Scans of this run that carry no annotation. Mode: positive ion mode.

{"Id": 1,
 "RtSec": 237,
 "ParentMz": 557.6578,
 "mz": [99.047, 108.084, 209.118, 212.931, 220.112, 221.144, 238.158, 257.816, 277.085, 316.863, 319.181, 345.005, 365.142, 455.134, 475.670, 504.353, 538.508, 542.367, 550.294, 555.234, 555.664, 555.994],
 "rel_int": [700, 586, 657, 657, 800, 814, 629, 914, 672, 686, 1000, 714, 600, 643, 672, 872, 643, 672, 929, 771, 700, 771]}

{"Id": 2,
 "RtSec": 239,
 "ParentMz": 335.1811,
 "mz": [105.070, 126.915, 135.048, 138.036, 167.075, 172.870, 182.072, 199.160, 203.089, 216.170, 225.112, 253.200, 261.144, 289.723, 290.211, 297.197, 301.180, 317.214, 333.007, 333.152, 333.196, 335.184],
 "rel_int": [95, 133, 122, 84, 92, 95, 152, 135, 122, 135, 149, 103, 87, 108, 103, 122, 84, 108, 92, 103, 100, 1000]}

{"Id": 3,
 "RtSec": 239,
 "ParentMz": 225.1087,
 "mz": [99.043, 109.067, 113.059, 113.960, 117.085, 127.117, 135.120, 141.962, 143.963, 149.059, 153.097, 154.057, 165.126, 167.039, 183.062, 188.138, 202.072, 207.139, 207.985, 209.164, 223.158, 225.110],
 "rel_int": [81, 78, 59, 63, 120, 47, 88, 59, 68, 66, 88, 102, 64, 85, 47, 75, 81, 75, 71, 59, 68, 1000]}

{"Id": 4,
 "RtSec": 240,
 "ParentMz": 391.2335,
 "mz": [137.096, 147.118, 148.045, 149.025, 149.094, 164.082, 194.136, 204.134, 227.127, 231.132, 232.125, 241.079, 245.135, 255.180, 257.148, 262.126, 355.214, 372.977, 373.226, 373.281, 385.214, 389.196],
 "rel_int": [447, 544, 457, 476, 466, 495, 457, 457, 466, 505, 486, 544, 864, 495, 427, 622, 534, 670, 1000, 563, 524, 447]}

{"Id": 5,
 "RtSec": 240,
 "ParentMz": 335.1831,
 "mz": [123.041, 167.076, 200.034, 205.062, 225.107, 251.155, 252.076, 263.006, 277.177, 278.083, 278.193, 295.193, 296.151, 317.179, 319.198, 322.254, 328.136, 329.934, 333.159, 333.182, 333.208, 335.182],
 "rel_int": [90, 143, 102, 135, 194, 100, 107, 113, 72, 77, 69, 74, 107, 74, 87, 82, 133, 84, 87, 102, 105, 1000]}

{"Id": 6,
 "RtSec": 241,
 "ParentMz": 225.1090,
 "mz": [98.019, 109.103, 111.076, 167.104, 167.135, 173.134, 193.095, 203.909, 204.991, 207.174, 212.014, 212.145, 223.090, 223.125, 225.110],
 "rel_int": [202, 225, 145, 243, 266, 295, 254, 249, 324, 243, 191, 312, 191, 225, 1000]}

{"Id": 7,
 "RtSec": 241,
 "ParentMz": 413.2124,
 "mz": [109.065, 123.076, 143.105, 149.102, 184.062, 252.200, 262.854, 265.257, 269.210, 288.129, 295.165, 309.176, 329.078, 341.174, 342.077, 379.222, 388.891, 396.654, 397.161, 411.187, 411.278, 413.212],
 "rel_int": [221, 192, 236, 197, 207, 192, 192, 192, 240, 221, 226, 197, 207, 216, 197, 274, 245, 236, 202, 312, 197, 1000]}

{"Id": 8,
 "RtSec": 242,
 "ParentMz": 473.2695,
 "mz": [83.885, 105.074, 107.051, 156.988, 159.065, 176.011, 179.114, 184.078, 187.982, 211.131, 221.117, 251.163, 269.142, 275.068, 290.092, 309.150, 329.739, 399.191, 401.245, 419.513, 436.277, 471.278],
 "rel_int": [437, 333, 348, 326, 415, 378, 341, 326, 319, 696, 341, 363, 393, 326, 319, 1000, 341, 437, 363, 333, 400, 333]}

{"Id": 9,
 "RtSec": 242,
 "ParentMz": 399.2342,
 "mz": [110.975, 143.050, 145.105, 173.045, 190.083, 196.060, 209.146, 211.128, 217.140, 224.081, 233.184, 251.161, 261.034, 293.212, 303.127, 314.745, 342.248, 366.250, 383.248, 397.189, 397.236, 399.235],
 "rel_int": [443, 336, 394, 336, 312, 492, 295, 344, 328, 353, 287, 377, 287, 402, 254, 328, 328, 336, 295, 336, 287, 1000]}

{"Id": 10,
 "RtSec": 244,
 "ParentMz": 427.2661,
 "mz": [121.058, 133.066, 151.050, 152.003, 179.007, 181.125, 201.069, 207.171, 239.127, 260.128, 305.179, 324.147, 389.218, 391.253, 403.149, 411.153, 419.664, 420.243, 425.205, 425.250, 425.288, 425.342],
 "rel_int": [636, 833, 697, 576, 636, 651, 621, 591, 530, 576, 545, 515, 636, 788, 621, 697, 560, 727, 788, 954, 1000, 682]}

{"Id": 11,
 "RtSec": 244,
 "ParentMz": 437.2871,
 "mz": [133.034, 166.071, 188.883, 201.142, 251.161, 267.085, 285.154, 287.076, 301.293, 322.182, 325.229, 329.096, 329.164, 364.739, 373.153, 377.213, 393.145, 393.272, 419.280, 435.236, 435.272, 437.281],
 "rel_int": [269, 250, 256, 275, 275, 244, 319, 262, 363, 269, 269, 269, 256, 350, 350, 244, 256, 269, 244, 669, 425, 1000]}

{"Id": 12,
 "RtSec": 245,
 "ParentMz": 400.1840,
 "mz": [107.085, 107.106, 121.073, 128.126, 189.083, 217.075, 219.150, 236.034, 238.103, 244.039, 277.095, 279.183, 308.197, 325.247, 327.199, 363.144, 363.247, 383.143, 383.258, 397.189, 397.225, 400.184],
 "rel_int": [534, 489, 489, 467, 600, 444, 467, 644, 489, 489, 444, 689, 456, 611, 444, 489, 444, 611, 456, 489, 467, 1000]}

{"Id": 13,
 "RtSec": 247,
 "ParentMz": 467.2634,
 "mz": [102.951, 124.074, 191.042, 206.907, 207.098, 251.130, 254.179, 287.177, 296.058, 303.908, 322.014, 351.172, 355.167, 366.185, 367.218, 370.138, 407.200, 427.109, 465.161, 465.244, 465.294, 467.263],
 "rel_int": [276, 366, 306, 313, 299, 321, 299, 291, 313, 336, 328, 343, 336, 299, 358, 299, 366, 291, 299, 500, 358, 1000]}

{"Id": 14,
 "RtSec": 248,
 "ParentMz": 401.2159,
 "mz": [120.057, 125.096, 139.034, 157.078, 175.114, 200.088, 201.156, 207.042, 209.092, 209.123, 214.109, 229.862, 245.141, 278.050, 302.341, 325.190, 327.185, 353.167, 399.143, 399.175, 399.247, 401.214],
 "rel_int": [122, 176, 154, 176, 165, 168, 151, 147, 201, 161, 237, 208, 143, 129, 190, 147, 151, 143, 161, 136, 143, 1000]}

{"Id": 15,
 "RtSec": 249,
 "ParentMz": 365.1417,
 "mz": [127.105, 139.081, 155.086, 167.070, 167.106, 207.073, 227.061, 232.146, 251.155, 255.059, 258.164, 259.721, 265.131, 291.120, 301.111, 314.103, 319.114, 324.093, 345.156, 349.228, 357.128, 363.216],
 "rel_int": [714, 558, 740, 415, 494, 649, 558, 403, 532, 494, 844, 415, 415, 428, 415, 610, 532, 584, 415, 403, 584, 1000]}

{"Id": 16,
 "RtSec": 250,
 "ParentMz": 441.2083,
 "mz": [121.068, 176.077, 180.104, 245.126, 251.123, 256.743, 259.807, 261.111, 263.168, 269.119, 333.207, 349.135, 388.264, 389.277, 398.476, 403.206, 418.084, 423.153, 435.226, 439.187, 439.262, 441.211],
 "rel_int": [95, 109, 104, 81, 88, 100, 83, 95, 125, 148, 123, 93, 88, 107, 88, 120, 104, 102, 113, 79, 123, 1000]}

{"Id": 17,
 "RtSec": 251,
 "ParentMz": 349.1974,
 "mz": [113.097, 121.058, 155.109, 165.019, 165.085, 189.039, 190.084, 215.194, 241.951, 251.134, 288.133, 294.960, 307.188, 330.119, 333.247, 343.100, 345.915, 347.180, 349.196],
 "rel_int": [141, 99, 109, 131, 105, 112, 102, 96, 115, 141, 141, 115, 89, 156, 131, 89, 67, 112, 1000]}

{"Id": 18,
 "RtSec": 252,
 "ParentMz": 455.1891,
 "mz": [151.070, 231.058, 275.074, 303.054, 320.117, 337.189, 352.056, 354.960, 382.251, 383.181, 384.113, 385.663, 397.248, 400.114, 418.470, 425.079, 447.140, 452.238, 453.140, 453.209, 453.273, 455.188],
 "rel_int": [22, 23, 21, 23, 24, 21, 22, 24, 21, 24, 20, 27, 21, 20, 21, 22, 24, 26, 20, 133, 33, 1000]}

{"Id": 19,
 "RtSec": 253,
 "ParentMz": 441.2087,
 "mz": [96.104, 123.043, 134.962, 181.053, 191.037, 191.081, 201.063, 245.069, 245.138, 263.099, 263.164, 267.069, 283.147, 313.087, 330.274, 345.226, 356.188, 422.269, 422.923, 439.233, 439.288, 441.207],
 "rel_int": [123, 129, 96, 147, 123, 142, 121, 113, 91, 102, 96, 110, 126, 110, 139, 115, 129, 118, 96, 126, 96, 1000]}

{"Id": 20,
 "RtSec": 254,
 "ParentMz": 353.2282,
 "mz": [88.033, 123.074, 151.099, 167.101, 195.088, 195.133, 217.222, 220.865, 233.238, 251.303, 255.170, 263.199, 298.165, 301.183, 309.092, 313.668, 333.194, 335.219, 337.160, 351.168, 351.217, 353.227],
 "rel_int": [121, 116, 103, 92, 103, 113, 98, 95, 116, 140, 108, 92, 124, 103, 98, 150, 135, 129, 127, 121, 158, 1000]}

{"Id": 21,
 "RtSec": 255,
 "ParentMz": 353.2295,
 "mz": [106.082, 109.030, 136.960, 143.100, 149.131, 151.114, 155.084, 162.101, 181.128, 201.085, 247.869, 258.138, 267.212, 270.171, 272.069, 282.334, 305.965, 308.732, 319.191, 334.239, 351.200, 353.227],
 "rel_int": [174, 183, 158, 149, 195, 199, 108, 137, 199, 129, 120, 58, 112, 108, 120, 220, 183, 166, 154, 133, 390, 1000]}

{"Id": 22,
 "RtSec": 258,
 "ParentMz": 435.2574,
 "mz": [101.938, 106.140, 119.090, 148.057, 161.097, 174.848, 184.070, 191.034, 195.147, 202.094, 241.098, 297.138, 297.173, 307.087, 362.246, 381.252, 387.237, 393.286, 416.742, 417.204, 417.263, 433.258],
 "rel_int": [536, 607, 679, 560, 548, 595, 453, 524, 500, 643, 595, 500, 488, 476, 512, 464, 560, 512, 512, 464, 846, 1000]}

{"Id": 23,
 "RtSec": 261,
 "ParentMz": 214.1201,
 "mz": [96.082, 115.074, 119.001, 129.065, 130.962, 170.011, 188.020, 214.120],
 "rel_int": [325, 299, 214, 221, 286, 143, 273, 1000]}

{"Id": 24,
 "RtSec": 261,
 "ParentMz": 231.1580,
 "mz": [117.073, 121.053, 124.016, 135.055, 149.148, 150.132, 158.107, 167.148, 176.019, 178.114, 185.152, 215.133, 229.155, 229.217, 231.159],
 "rel_int": [983, 305, 356, 898, 644, 627, 712, 780, 559, 203, 491, 644, 864, 1000, 729]}

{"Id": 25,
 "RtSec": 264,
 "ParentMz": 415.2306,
 "mz": [101.091, 106.074, 129.062, 148.056, 154.094, 165.018, 175.080, 203.188, 210.940, 223.131, 227.058, 230.112, 251.107, 279.163, 284.744, 302.957, 381.236, 385.194, 413.149, 413.214, 413.249, 415.233],
 "rel_int": [188, 193, 201, 247, 184, 239, 167, 218, 201, 197, 172, 205, 184, 176, 222, 180, 226, 172, 284, 176, 172, 1000]}

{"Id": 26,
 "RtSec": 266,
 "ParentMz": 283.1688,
 "mz": [82.895, 105.072, 106.990, 107.049, 108.045, 111.116, 121.062, 121.104, 165.139, 189.131, 196.202, 219.133, 236.089, 249.115, 253.088, 263.035, 263.074, 264.208, 265.166, 275.137],
 "rel_int": [268, 307, 291, 1000, 536, 402, 346, 268, 283, 354, 339, 457, 441, 268, 220, 181, 394, 157, 315, 425]}

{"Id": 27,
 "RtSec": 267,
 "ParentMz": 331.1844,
 "mz": [90.874, 119.086, 120.957, 134.094, 141.098, 147.080, 155.069, 159.077, 167.060, 171.097, 173.108, 177.089, 178.087, 179.098, 221.156, 242.066, 279.213, 285.262, 291.032, 294.236, 295.213, 304.175],
 "rel_int": [236, 298, 178, 241, 257, 288, 246, 183, 188, 183, 204, 1000, 188, 257, 173, 199, 162, 162, 215, 194, 173, 167]}

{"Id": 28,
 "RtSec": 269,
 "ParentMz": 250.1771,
 "mz": [169.080, 187.982, 189.083, 230.079, 232.215, 233.135, 250.176],
 "rel_int": [65, 142, 198, 154, 170, 162, 1000]}

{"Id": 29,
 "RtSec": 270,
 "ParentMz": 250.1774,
 "mz": [128.950, 148.973, 167.057, 169.075, 178.079, 184.889, 211.163, 211.985, 217.128, 221.153, 231.940, 233.050, 233.105, 248.112, 250.176],
 "rel_int": [100, 82, 98, 92, 110, 64, 56, 98, 60, 30, 116, 104, 70, 94, 1000]}

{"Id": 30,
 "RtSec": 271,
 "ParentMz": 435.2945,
 "mz": [102.048, 113.017, 157.073, 203.063, 216.759, 245.144, 255.235, 267.141, 267.167, 271.764, 280.132, 280.185, 305.175, 353.200, 357.348, 397.217, 399.238, 421.206, 425.166, 433.235, 433.249, 433.310],
 "rel_int": [378, 487, 387, 532, 369, 396, 1000, 369, 459, 423, 432, 396, 487, 360, 378, 522, 378, 387, 378, 793, 748, 423]}

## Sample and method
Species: Homo sapiens
Mass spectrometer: maXis
Study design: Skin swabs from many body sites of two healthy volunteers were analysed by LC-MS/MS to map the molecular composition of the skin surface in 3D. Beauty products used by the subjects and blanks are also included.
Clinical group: healthy
Material: skin swab
Method: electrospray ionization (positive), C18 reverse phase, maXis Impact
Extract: ethanol-water (1:1)
Title: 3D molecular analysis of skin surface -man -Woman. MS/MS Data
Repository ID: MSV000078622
